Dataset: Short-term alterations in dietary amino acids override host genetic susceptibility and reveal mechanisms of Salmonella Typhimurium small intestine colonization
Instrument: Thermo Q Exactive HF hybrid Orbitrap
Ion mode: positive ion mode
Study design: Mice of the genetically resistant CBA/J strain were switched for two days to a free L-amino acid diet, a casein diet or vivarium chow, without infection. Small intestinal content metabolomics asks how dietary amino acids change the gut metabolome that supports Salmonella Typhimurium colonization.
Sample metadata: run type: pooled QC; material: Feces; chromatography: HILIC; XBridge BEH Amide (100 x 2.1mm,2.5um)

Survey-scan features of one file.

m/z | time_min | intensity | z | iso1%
191.179 | 1.30 | 3.9e5 | - | -
198.185 | 1.30 | 1.2e6 | 1 | 15
209.154 | 1.30 | 7.7e5 | - | -
255.159 | 1.30 | 7.0e5 | - | -
137.096 | 1.30 | 7.0e5 | - | -
121.101 | 1.30 | 6.3e5 | - | -
141.091 | 1.30 | 6.1e5 | - | -
520.275 | 1.30 | 4.4e5 | - | -
127.075 | 1.30 | 4.2e5 | - | -
482.405 | 1.30 | 4.2e5 | - | -
295.190 | 1.30 | 4.1e5 | - | -
109.101 | 1.30 | 1.0e6 | - | -
422.238 | 1.30 | 7.8e5 | - | -
101.060 | 1.30 | 7.0e5 | - | -
123.117 | 1.30 | 6.1e5 | - | -
528.301 | 1.30 | 5.4e5 | - | -
394.243 | 1.30 | 5.1e5 | - | -
593.276 | 1.30 | 4.3e5 | - | -
524.306 | 1.30 | 4.0e5 | - | -
392.228 | 1.31 | 2.8e6 | - | -
316.256 | 1.31 | 2.6e6 | 1 | 9
348.201 | 1.31 | 1.3e6 | 1 | 16
450.269 | 1.31 | 1.0e6 | - | -
364.233 | 1.31 | 1.0e6 | - | -
599.286 | 1.31 | 6.5e5 | 1 | 44
438.269 | 1.31 | 5.5e5 | - | -
332.170 | 1.31 | 5.3e5 | - | -
590.426 | 1.31 | 5.0e5 | - | -
356.279 | 1.31 | 4.9e5 | - | -
290.196 | 1.31 | 4.0e5 | - | -
496.275 | 1.31 | 3.9e5 | - | -
155.107 | 1.31 | 6.3e5 | - | -
319.194 | 1.31 | 5.1e5 | - | -
179.107 | 1.31 | 4.8e5 | - | -
634.452 | 1.31 | 4.6e5 | 1 | 35
488.275 | 1.32 | 2.6e6 | - | -
228.196 | 1.32 | 2.4e6 | 1 | 15
410.220 | 1.32 | 1.7e6 | 1 | 20
274.165 | 1.32 | 1.2e6 | 1 | 16
628.194 | 1.32 | 5.9e5 | 1 | 42
